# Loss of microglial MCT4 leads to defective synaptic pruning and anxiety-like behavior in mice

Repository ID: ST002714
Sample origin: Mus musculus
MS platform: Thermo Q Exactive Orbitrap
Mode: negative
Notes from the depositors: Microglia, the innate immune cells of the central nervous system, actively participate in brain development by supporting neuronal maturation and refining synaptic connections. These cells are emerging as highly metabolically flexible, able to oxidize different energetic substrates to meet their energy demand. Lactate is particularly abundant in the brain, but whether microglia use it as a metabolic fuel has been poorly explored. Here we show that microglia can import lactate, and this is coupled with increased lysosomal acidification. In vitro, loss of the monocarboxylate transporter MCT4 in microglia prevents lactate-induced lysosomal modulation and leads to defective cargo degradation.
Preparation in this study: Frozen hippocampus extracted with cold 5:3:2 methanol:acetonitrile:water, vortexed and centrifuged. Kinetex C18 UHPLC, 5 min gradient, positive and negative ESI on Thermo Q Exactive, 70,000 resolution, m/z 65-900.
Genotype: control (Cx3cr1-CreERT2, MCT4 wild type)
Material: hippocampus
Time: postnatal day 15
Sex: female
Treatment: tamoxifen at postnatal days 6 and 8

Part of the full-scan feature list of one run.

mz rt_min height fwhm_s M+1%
338.929 0.80 2.0e5 3 7
352.944 0.80 1.9e5 3 8
406.916 0.80 1.8e5 3 12
434.947 0.80 1.5e5 3 11
254.967 0.80 1.4e5 3 -
502.935 0.80 1.2e5 2 13
294.924 0.80 1.1e5 5 -
240.952 0.81 1.3e5 3 -
324.913 0.81 1.3e5 3 -
128.958 0.81 2.2e6 6 2
158.969 0.81 1.5e5 5 -
135.030 0.83 8.5e5 4 5
144.953 0.83 2.7e5 4 -
180.066 0.83 1.8e5 4 9
100.963 0.84 3.4e5 6 -
250.897 0.84 2.0e5 4 -
173.103 0.84 1.4e5 7 7
266.871 0.84 1.3e5 3 -
234.923 0.84 1.1e5 4 -
130.086 0.85 6.1e5 5 6
222.902 0.85 1.0e5 4 -
116.958 0.86 1.6e5 7 -
220.886 0.86 1.1e5 5 -
160.948 0.86 1.0e5 4 -
243.062 0.88 1.5e5 5 11
94.979 0.91 6.2e5 6 2
83.023 0.94 5.3e5 3 -
267.073 0.97 1.3e6 4 10
164.070 1.04 3.5e5 4 -
116.927 1.06 7.4e5 8 -
146.960 1.07 2.1e5 12 -
96.968 1.09 5.3e5 10 -
116.927 1.09 7.5e5 4 -
83.023 1.09 6.4e5 9 3
194.905 1.09 1.7e5 38 -
109.039 1.09 1.4e5 55 -
98.023 1.09 1.1e5 46 -
115.050 1.09 1.1e5 46 -
160.976 1.10 1.6e5 16 -
94.979 1.12 6.4e5 5 -
164.070 1.12 3.5e5 4 -
116.927 1.16 7.7e5 13 -
94.979 1.16 7.2e5 17 -
140.010 1.16 1.6e5 19 -
117.927 1.16 1.1e5 28 -
97.039 1.16 1.1e5 83 -
146.960 1.19 2.4e5 4 -
134.893 1.19 1.5e5 44 -
164.070 1.22 4.7e5 8 10
160.976 1.22 1.7e5 9 -
83.023 1.25 6.0e5 14 -
146.960 1.29 2.6e5 5 -
103.013 1.34 1.1e5 35 3
117.927 1.34 1.0e5 10 -
146.960 1.34 2.6e5 5 -
160.976 1.34 1.8e5 5 -
116.927 1.38 7.1e5 13 -
94.979 1.49 6.9e5 4 -
90.970 1.53 1.1e5 41 -
94.979 1.58 6.1e5 9 -
118.965 1.58 1.4e5 44 -
83.023 1.59 5.6e5 15 -
160.976 1.59 2.5e5 20 -
84.989 1.59 1.2e5 10 -
146.960 1.67 4.3e5 21 2
103.013 1.68 1.1e5 21 -
158.977 1.69 1.5e5 23 11
128.958 1.69 1.1e5 7 -
140.985 1.69 1.1e5 61 -
134.046 1.70 3.9e5 2 -
203.082 1.71 1.9e6 2 12
213.963 1.71 6.0e5 2 -
106.040 1.71 2.2e5 13 6
207.011 1.71 1.7e5 2 -
168.988 1.72 5.9e5 2 -
212.978 1.72 3.5e5 2 -
221.081 1.72 1.7e5 2 -
342.087 1.73 1.1e5 1 -
115.075 1.74 2.7e5 2 7
171.102 1.74 2.2e5 3 9
149.060 1.74 2.0e5 2 -
248.079 1.75 1.1e6 2 30
112.984 1.75 6.3e5 15 2
116.927 1.76 1.2e6 21 -
117.927 1.76 1.7e5 15 9
426.967 1.78 5.6e5 1 -
172.993 1.78 2.2e5 4 10
201.025 1.79 1.7e5 3 8
239.077 1.80 1.1e7 6 -
188.971 1.80 2.2e6 5 4
174.955 1.80 2.2e6 5 3
202.987 1.80 1.8e6 5 5
217.002 1.80 1.2e6 4 6
299.044 1.80 9.9e5 5 -
240.077 1.80 9.7e5 6 15
286.084 1.80 7.4e5 6 -
241.074 1.80 7.3e5 7 5
221.067 1.80 4.7e5 6 5
235.973 1.80 4.0e5 4 4
234.975 1.80 3.0e5 5 7
177.967 1.80 2.5e5 5 4
221.957 1.80 2.3e5 5 7
342.000 1.80 2.1e5 4 -
297.134 1.80 2.1e5 2 14
187.009 1.80 2.0e5 4 -
343.139 1.80 2.0e5 2 18
207.942 1.80 1.6e5 5 -
163.951 1.80 1.4e5 5 -
300.043 1.80 1.3e5 5 11
345.049 1.80 1.2e5 9 -
341.002 1.80 1.1e5 4 -
363.060 1.80 1.1e5 4 20
149.936 1.80 1.1e5 5 -
412.966 1.80 1.1e5 1 -
299.098 1.81 3.1e6 6 -
287.080 1.81 4.0e5 6 -
301.095 1.81 1.9e5 6 -
220.960 1.81 1.5e5 5 6
121.028 1.81 2.9e5 6 7
242.176 1.81 1.7e5 1 -
285.083 1.82 6.3e6 6 -
275.054 1.82 4.6e5 6 -
300.100 1.82 3.2e5 6 15
443.141 1.82 2.1e5 5 27
277.051 1.82 2.0e5 6 -
287.087 1.82 1.2e5 6 -
222.120 1.83 1.1e5 9 -
221.121 1.85 5.4e6 11 8
207.105 1.85 1.8e6 10 -
161.099 1.85 3.6e5 8 8
165.040 1.85 1.3e5 2 -
265.148 1.85 2.1e6 1 12
297.153 1.85 1.7e6 2 16
619.288 1.85 1.3e5 1 -
568.267 1.85 1.3e5 1 31
311.168 1.88 3.8e6 2 18
223.118 1.88 1.8e5 11 -
208.108 1.88 1.4e5 10 -
129.091 1.88 1.1e5 3 6
309.174 1.89 4.9e5 2 -
237.098 1.89 1.8e5 9 6
283.104 1.89 1.7e5 9 -
353.200 1.90 1.4e5 2 -
325.184 1.91 3.2e6 2 20
293.178 1.91 8.6e5 2 12
708.348 1.91 1.0e5 3 111
339.199 1.93 1.8e6 2 22
916.470 1.95 1.3e5 2 91
917.478 1.96 3.9e5 3 87
351.202 1.98 4.4e5 11 21
143.106 1.98 2.5e5 3 8
365.164 1.98 1.7e5 17 21
134.893 1.99 2.5e5 9 -
239.059 2.01 1.9e5 2 -
865.502 2.04 1.7e5 2 58
157.122 2.06 1.9e5 2 -
106.039 2.08 1.0e6 3 -
453.270 2.10 3.1e5 31 -
106.039 2.12 1.4e6 3 -
171.138 2.14 1.1e5 2 -
100.998 2.14 1.1e5 11 -
83.023 2.15 3.4e5 15 -
92.024 2.15 2.2e5 11 -
124.014 2.18 1.3e5 7 -
90.008 2.21 2.8e5 11 -
120.019 2.22 1.6e5 11 5
106.039 2.25 1.7e6 3 -
131.035 2.25 2.4e5 14 -
147.030 2.25 1.7e5 11 7
122.035 2.25 1.6e5 13 -
130.040 2.25 1.4e5 15 -
145.051 2.25 1.3e5 15 -
141.019 2.25 1.1e5 3 -
93.008 2.26 1.7e5 11 -
108.019 2.26 1.6e5 11 -
99.018 2.26 1.4e5 11 -
116.024 2.26 1.1e5 11 -
205.159 2.29 2.0e5 2 -
106.039 2.31 1.9e6 3 -
199.169 2.32 4.7e5 2 13
443.242 2.32 4.0e5 20 -
134.893 2.32 3.8e5 5 -
365.218 2.32 2.9e5 24 20
305.197 2.32 2.1e5 24 13
883.533 2.32 1.5e5 3 47
445.238 2.32 1.4e5 19 -
117.927 2.32 1.4e5 4 -
136.890 2.32 1.2e5 5 -
375.293 2.33 3.0e6 60 26
390.312 2.33 1.2e6 72 -
467.286 2.33 3.0e5 23 28
106.040 2.38 1.5e6 9 -
90.008 2.38 1.8e5 2 3
444.244 2.44 1.0e5 20 -
327.232 2.47 3.2e6 2 24
116.927 2.47 1.2e6 12 -
117.927 2.51 1.8e5 8 -
106.039 2.53 1.6e6 5 -
303.232 2.56 1.0e7 2 22
633.527 2.56 3.5e5 2 48
